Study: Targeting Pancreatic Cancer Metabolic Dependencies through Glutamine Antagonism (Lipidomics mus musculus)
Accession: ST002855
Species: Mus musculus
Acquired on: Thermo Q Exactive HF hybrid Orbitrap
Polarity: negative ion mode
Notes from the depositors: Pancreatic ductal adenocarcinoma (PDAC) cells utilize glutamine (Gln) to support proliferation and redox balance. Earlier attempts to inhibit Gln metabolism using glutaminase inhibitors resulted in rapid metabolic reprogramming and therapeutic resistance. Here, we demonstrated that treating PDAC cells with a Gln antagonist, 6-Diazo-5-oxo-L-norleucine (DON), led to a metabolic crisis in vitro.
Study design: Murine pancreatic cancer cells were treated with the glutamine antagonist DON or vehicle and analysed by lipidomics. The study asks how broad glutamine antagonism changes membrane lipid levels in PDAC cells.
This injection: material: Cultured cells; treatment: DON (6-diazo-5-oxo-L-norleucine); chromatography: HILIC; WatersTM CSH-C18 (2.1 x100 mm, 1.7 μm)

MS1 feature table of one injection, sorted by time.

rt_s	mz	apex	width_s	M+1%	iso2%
8	1265.9823	5.1e4	6	29	-
8	660.9593	4.1e4	6	-	-
8	430.9769	3.6e4	6	-	-
8	596.9631	3.4e4	4	-	-
8	494.9736	1.9e4	7	-	-
8	475.0006	9.0e3	8	-	-
8	365.2332	7.6e3	7	-	-
9	1865.9449	3.3e4	9	41	-
9	1965.9376	8.6e3	12	-	-
9	1447.9804	7.5e3	6	-	-
9	527.0141	5.8e3	8	-	-
9	629.0245	5.5e3	8	-	-
9	553.0116	5.4e3	9	-	-
11	416.9967	8.7e3	8	-	-
11	449.0228	7.8e3	8	-	-
11	567.0078	7.6e3	9	-	-
11	579.0081	7.0e3	8	-	-
11	352.9841	5.7e3	11	-	-
11	386.9886	5.1e3	8	-	-
12	392.9968	6.6e3	8	-	-
12	459.0076	6.0e3	11	-	-
12	392.9344	5.1e3	5	-	-
14	358.8410	5.5e3	6	-	-
16	406.9500	7.2e3	14	-	-
17	1679.9750	9.8e3	26	42	-
20	1779.9679	6.8e3	33	54	-
20	367.1505	5.8e3	12	-	-
24	420.9658	1.0e4	52	-	-
24	502.9689	6.2e3	51	-	-
28	362.1225	3.6e4	4	-	-
28	593.1615	8.4e3	8	48	-
29	352.9782	9.0e3	51	-	-
29	401.0952	6.1e3	4	-	-
34	397.1085	5.3e3	13	-	-
37	366.9938	8.6e3	49	-	-
37	508.9856	7.9e3	50	-	-
38	426.9825	1.1e4	50	-	-
42	385.3074	1.4e4	5	-	-
45	516.9842	5.4e3	39	-	-
46	440.9983	1.1e4	50	-	-
47	412.9671	7.0e3	51	-	-
49	411.3233	1.2e4	4	-	-
53	434.9812	1.0e4	49	-	-
54	448.9968	7.4e3	47	-	-
60	473.2830	2.2e4	5	-	-
60	358.9952	1.6e4	49	-	-
63	373.0107	1.1e4	46	-	-
63	350.9359	7.1e3	50	-	-
63	553.8758	6.7e3	14	-	-
63	359.1843	5.6e3	24	-	-
67	386.0175	3.8e4	4	-	-
67	494.1064	1.9e4	8	-	-
67	443.9755	1.9e4	5	-	-
67	388.0145	1.9e4	4	-	-
67	445.9732	1.5e4	8	-	-
67	501.9348	1.3e4	10	-	-
67	587.0306	1.2e4	7	-	-
67	413.0364	9.1e3	7	-	-
67	448.0084	8.6e3	7	-	-
67	561.8908	8.6e3	9	-	-
67	426.0265	8.1e3	7	-	-
67	391.0182	7.9e3	5	-	-
67	662.1030	7.2e3	10	-	-
68	565.0484	4.2e4	8	20	-
68	492.1095	2.1e4	8	-	-
68	606.0753	1.7e4	8	20	-
68	352.2133	1.4e4	8	33	-
68	720.0619	1.1e4	7	-	-
68	394.2633	1.1e4	8	-	-
68	404.0151	8.5e3	9	-	-
68	378.0985	8.0e3	5	-	-
68	535.0376	6.7e3	7	-	-
68	496.1034	6.3e3	8	-	-
70	360.0718	2.2e4	5	-	-
70	371.0598	2.2e4	5	17	-
70	698.0799	1.5e4	5	-	-
70	742.2194	1.4e4	7	-	-
70	540.0544	1.4e4	8	-	-
70	362.0511	9.1e3	5	-	-
70	411.0079	9.0e3	5	-	-
70	411.1095	8.7e3	5	-	-
70	362.1032	8.3e3	5	-	-
70	410.1568	7.2e3	5	-	-
70	576.0312	6.7e3	5	-	-
70	404.0442	6.7e3	7	-	-
70	497.1896	6.3e3	5	-	-
70	700.0767	5.6e3	5	-	-
71	354.0620	4.7e4	7	-	-
71	479.1177	4.6e4	5	17	-
71	418.1126	3.8e4	5	-	-
71	467.9454	3.7e4	5	-	-
71	379.0830	3.6e4	5	14	-
71	465.9484	3.1e4	5	-	-
71	409.9869	2.7e4	5	-	-
71	407.9899	2.7e4	5	-	-
71	525.9041	1.9e4	5	-	-
71	469.9425	1.9e4	5	-	-
71	523.9073	1.2e4	5	-	-
71	527.9014	1.2e4	5	-	-
71	583.8631	1.0e4	5	-	-
71	379.1014	9.1e3	4	-	-
71	585.8602	7.7e3	5	-	-
71	376.0435	5.7e3	7	-	-
71	643.8193	5.5e3	5	-	-
75	416.9538	3.5e4	4	-	-
75	484.9413	3.5e4	4	-	-
75	498.9571	3.2e4	4	-	-
75	402.9381	2.4e4	6	-	-
75	430.9694	2.3e4	4	-	-
75	650.9069	1.6e4	6	-	-
76	389.0056	3.1e4	5	-	-
76	403.0212	2.2e4	9	-	-
76	430.0683	2.0e4	5	-	-
76	471.0085	2.0e4	9	-	-
76	485.0244	1.7e4	4	-	-
76	362.0810	1.6e4	5	-	-
76	512.0715	1.3e4	5	-	-
76	635.0153	1.2e4	6	-	-
76	498.0561	1.1e4	6	-	-
76	594.0751	1.1e4	5	-	-
76	568.9856	1.0e4	8	-	-
76	580.0594	9.0e3	6	-	-
76	648.0470	8.7e3	6	-	-
76	718.9771	8.0e3	8	-	-
76	730.0506	6.6e3	5	-	-
76	785.0061	6.5e3	12	-	-
76	650.9896	5.7e3	9	-	-
76	400.0216	5.5e3	14	-	-
77	551.0327	5.2e4	5	-	-
77	852.9725	5.2e4	5	-	-
77	920.9601	5.0e4	6	20	-
77	634.9943	4.9e4	5	-	-
77	784.9854	4.6e4	5	-	-
77	704.9404	4.5e4	8	-	-
77	836.9988	4.3e4	5	-	-
77	701.0237	4.3e4	5	-	-
77	769.0114	4.1e4	5	-	-
77	485.0034	4.0e4	5	-	-
77	974.9321	3.8e4	6	-	-
77	890.9710	3.8e4	6	-	-
77	876.9552	3.7e4	8	-	-
77	904.9866	3.5e4	5	-	-
77	786.9434	3.2e4	6	-	-
77	636.9525	3.0e4	5	-	-
77	554.9492	2.9e4	6	-	-
77	988.9472	2.9e4	6	-	-
77	718.9560	2.8e4	5	-	-
77	972.9736	2.7e4	5	-	-
77	868.9466	2.5e4	5	-	-
77	1042.9193	2.5e4	6	-	-
77	851.0144	2.3e4	5	-	-
77	919.0023	2.3e4	5	-	-
77	567.0068	2.3e4	5	-	-
77	936.9342	2.2e4	5	-	-
77	946.9012	2.1e4	5	-	-
77	958.9588	2.1e4	6	-	-
77	934.9755	2.1e4	5	-	-
77	1002.9622	2.0e4	5	-	-
77	1058.8923	1.9e4	5	-	-
77	568.9651	1.8e4	5	-	-
77	783.0269	1.6e4	5	-	-
77	405.1403	1.5e4	32	-	-
77	986.9898	1.5e4	5	-	-
77	1056.9355	1.5e4	6	-	-
77	1072.9081	1.4e4	5	-	-
77	486.9614	1.3e4	5	-	-
77	404.9584	1.1e4	5	-	-
77	1140.8952	1.1e4	5	-	-
77	1040.9618	1.1e4	6	-	-
77	662.0631	1.0e4	6	-	-
77	393.1248	1.0e4	23	-	-
77	1138.9387	9.2e3	5	-	-
77	746.0247	9.2e3	6	-	-
77	884.9421	9.2e3	5	-	-
77	566.0437	8.7e3	6	-	-
77	842.9152	8.7e3	5	-	-
77	664.0211	8.3e3	6	-	-
77	930.9276	8.1e3	6	-	-
77	744.0662	6.2e3	5	-	-
77	411.1422	5.9e3	25	-	-
77	500.0351	5.4e3	8	-	-
77	798.0379	5.2e3	5	-	-
79	758.9122	5.5e4	8	-	-
79	772.9281	5.3e4	6	-	-
79	840.9154	5.2e4	8	-	-
79	712.9486	5.2e4	8	13	-
79	608.9214	5.1e4	8	13	-
79	794.9518	4.6e4	8	20	-
79	622.9369	4.6e4	8	13	-
79	826.9000	4.6e4	6	-	-
79	540.9335	4.4e4	8	-	-
79	878.9133	4.4e4	8	19	-
79	854.9310	4.1e4	6	-	-
79	908.9029	4.1e4	6	22	20
79	922.9186	3.5e4	6	-	-
79	548.9419	3.4e4	8	-	-
79	894.8872	3.2e4	6	-	-
79	960.9161	2.8e4	6	-	-
79	812.8844	2.7e4	6	-	-
79	990.9059	2.5e4	6	-	-
79	862.9393	2.4e4	8	-	-
79	976.8896	2.3e4	5	-	-
79	780.9361	2.2e4	8	-	-
79	407.1402	2.2e4	41	-	-
79	864.8975	2.1e4	6	-	-
79	1044.8769	2.0e4	5	-	-
79	1028.9041	1.9e4	5	-	-
79	944.9429	1.8e4	6	-	-
79	706.8995	1.7e4	8	-	-
79	842.8738	1.7e4	6	-	-
79	788.9016	1.7e4	5	-	-
79	692.8828	1.7e4	6	-	-
79	472.9458	1.5e4	6	-	-
79	962.8747	1.5e4	6	-	-
79	856.8888	1.5e4	6	-	-
79	924.8773	1.4e4	6	-	-
79	848.9241	1.2e4	8	-	-
79	870.9056	1.2e4	6	-	-
79	828.8583	1.2e4	5	-	-
79	624.8951	1.1e4	5	-	-
79	938.8922	1.0e4	6	-	-
79	1006.8805	9.6e3	6	-	-
79	934.9125	9.5e3	6	-	-
79	395.1250	9.3e3	48	-	-
79	720.9145	9.0e3	6	-	-
79	992.8630	9.0e3	5	-	-
79	760.9107	8.7e3	5	-	-
79	1014.8886	8.0e3	5	-	-
79	866.9264	7.9e3	8	-	-
79	766.9207	7.1e3	6	-	-
79	746.8955	6.0e3	6	-	-
79	418.0323	5.3e3	9	-	-
79	786.9645	5.2e3	8	-	-
80	630.9452	5.6e4	8	16	-
80	496.9283	5.4e4	8	-	-
80	676.9088	5.0e4	8	-	-
80	428.9405	4.9e4	8	-	-
80	360.9533	4.4e4	8	-	-
80	744.8967	4.3e4	6	-	-
80	796.9101	4.2e4	6	-	-
80	526.9177	3.8e4	8	-	-
80	594.9056	3.8e4	6	-	-
80	398.9510	3.4e4	8	-	-
80	564.9157	3.3e4	6	-	-
80	662.8933	3.0e4	6	-	-
80	714.9068	2.6e4	8	-	-
80	458.9304	2.1e4	6	-	-
80	466.9384	1.9e4	8	-	-
80	774.8858	1.9e4	6	-	-
80	512.9020	1.9e4	8	-	-
80	698.9328	1.8e4	8	-	-
80	632.9034	1.8e4	6	-	-
80	616.9297	1.8e4	6	-	-
80	730.8811	1.6e4	6	-	-
80	414.9250	1.5e4	6	-	-
80	880.8713	1.4e4	6	-	-
80	782.8943	1.4e4	8	-	-
80	580.8898	1.4e4	6	-	-
80	760.8702	1.2e4	6	-	-
80	1126.8812	1.2e4	5	-	-
80	482.9126	1.1e4	6	-	-
80	1030.8620	1.0e4	6	-	-
80	910.8617	1.0e4	6	-	-
80	444.9147	1.0e4	8	-	-
80	798.8684	9.4e3	5	-	-
80	678.8670	9.0e3	6	-	-
80	390.9429	8.8e3	8	-	-
80	610.8806	8.4e3	10	-	-
80	700.8909	7.2e3	5	-	-
80	556.9074	6.9e3	5	-	-
80	534.9255	6.4e3	13	-	-
80	746.8550	6.0e3	5	-	-
80	1060.8529	5.9e3	5	-	-
81	409.1408	2.7e4	41	18	-
81	408.1424	1.1e4	39	-	-
81	376.9271	8.9e3	6	-	-
81	413.1441	8.3e3	25	-	-
81	622.9579	7.5e3	8	-	-
81	425.1035	6.1e3	7	-	-
82	373.1059	7.5e3	5	-	-
82	418.9235	7.2e3	20	-	-
82	443.9727	6.4e3	7	-	-
82	432.9389	5.7e3	39	-	-
82	511.9599	5.5e3	4	-	-
82	527.9342	5.2e3	4	-	-
84	517.2023	1.2e4	8	-	-
84	361.9697	6.4e3	14	-	-
84	500.9267	5.4e3	20	-	-
85	404.1871	1.8e4	10	32	-
85	439.1554	5.9e3	12	-	-
86	413.2450	7.2e3	6	-	-
88	354.9477	2.5e4	5	-	-
88	398.8814	1.6e4	7	-	-
88	392.1332	6.8e3	12	-	-
89	397.1083	1.5e4	21	31	-
89	455.2560	8.7e3	8	36	-
89	466.3541	6.3e3	8	23	-
92	375.1791	1.4e4	8	23	-
92	361.1635	1.2e4	9	15	-
92	351.1347	5.7e3	8	-	-
92	445.1870	5.3e3	9	-	-
92	376.0435	5.3e3	34	-	-
93	374.2451	5.4e4	8	21	-
93	378.1537	2.1e4	8	-	-
93	355.1119	2.1e4	8	21	34
93	437.2408	1.1e4	8	22	-
93	420.2509	8.0e3	8	-	-
93	434.2663	5.9e3	7	21	-
94	365.1405	3.4e4	8	20	-
94	477.2684	1.7e4	9	25	-
94	501.1349	1.7e4	21	34	-
94	417.1028	1.6e4	8	20	-
94	515.1313	6.4e3	16	-	-
94	539.8599	5.6e3	10	-	-
97	447.1438	1.3e4	16	-	-
97	409.1085	5.3e3	8	-	-
99	593.2741	7.9e3	10	35	-
99	564.2619	7.9e3	9	34	-
99	532.9259	6.3e3	18	-	-
99	494.3856	5.8e3	8	-	-
101	569.2737	2.4e4	9	25	-
101	423.1827	1.4e4	9	21	-
101	611.1503	1.2e4	12	31	-
101	643.2899	8.9e3	8	31	-
101	421.1557	7.0e3	8	-	-
101	412.1205	5.4e3	9	-	-
102	461.1596	5.5e4	9	23	4
102	431.1182	5.0e4	9	17	10
102	645.3274	3.7e4	8	33	7
102	543.1626	2.8e4	20	28	-
102	529.1469	2.0e4	14	20	-
102	451.1306	1.6e4	9	22	34
102	478.1495	1.1e4	12	22	-
102	535.1032	1.1e4	9	52	-
102	453.1003	1.0e4	9	-	-
102	623.3453	9.7e3	7	32	-
102	454.1051	9.5e3	9	23	43
102	431.1274	9.4e3	9	16	-
102	421.2269	8.1e3	8	-	-
102	727.3308	8.0e3	8	52	-
102	519.1179	7.7e3	13	23	35
102	409.1668	7.6e3	17	26	-
102	469.1580	7.6e3	10	-	-
102	516.0957	7.2e3	9	-	-
102	511.0585	7.2e3	9	33	46
102	693.1536	6.7e3	20	-	-
102	537.1457	5.9e3	9	-	-
102	546.1372	5.7e3	12	-	-
102	597.1349	5.4e3	14	-	-
102	681.3982	5.3e3	5	-	-
102	481.1240	5.2e3	9	-	-
103	619.2896	3.8e4	9	36	11
103	555.2732	1.7e4	10	31	-
103	553.8754	1.2e4	8	-	-
103	538.0778	7.5e3	10	33	-
103	489.0768	6.4e3	10	-	-
103	437.1149	5.5e3	16	-	-
105	481.2574	1.4e4	10	38	-
105	659.3430	6.5e3	12	40	-
107	593.1614	2.3e4	10	39	7
107	656.1576	5.3e3	8	33	-
109	595.2897	1.8e4	12	35	-
109	428.2444	7.5e3	9	-	-
110	382.2754	1.1e4	8	39	-
111	388.1557	2.4e4	8	23	-
111	549.1189	1.1e4	12	-	-
111	437.1981	1.1e4	10	32	-
111	390.3228	1.0e4	8	22	-
111	525.0743	7.1e3	10	39	46
111	642.1561	6.6e3	9	26	-
111	565.1771	5.7e3	10	-	-
112	489.1907	5.2e4	10	24	5
112	673.3586	4.6e4	8	43	9
112	557.1782	3.3e4	12	30	-
112	639.1818	1.8e4	10	31	-
112	465.1461	1.7e4	10	25	34
112	625.1660	1.5e4	20	31	-
112	445.1434	1.3e4	9	14	-
112	468.1204	1.2e4	9	18	39
112	651.3768	1.2e4	9	39	-
112	755.3620	1.1e4	8	47	-
112	547.1498	9.5e3	9	-	-
112	552.0936	8.1e3	10	45	-
112	550.1233	8.0e3	9	-	-
112	507.2730	7.6e3	10	34	-
112	423.1616	7.3e3	10	-	-
112	560.1528	7.3e3	18	-	-
112	503.0927	7.2e3	9	-	-
112	527.1367	6.7e3	9	-	-
112	574.1687	6.5e3	10	-	-
112	709.4299	6.2e3	8	-	-
112	721.1850	6.2e3	13	43	-
112	615.1372	6.2e3	10	-	-
112	499.1497	5.8e3	9	-	-
112	551.1615	5.8e3	10	-	-
112	731.3179	5.6e3	8	-	-
112	758.3366	5.5e3	8	56	-
112	823.3497	5.5e3	8	-	-
114	492.1652	1.6e4	9	23	-
114	467.1157	1.3e4	9	-	-
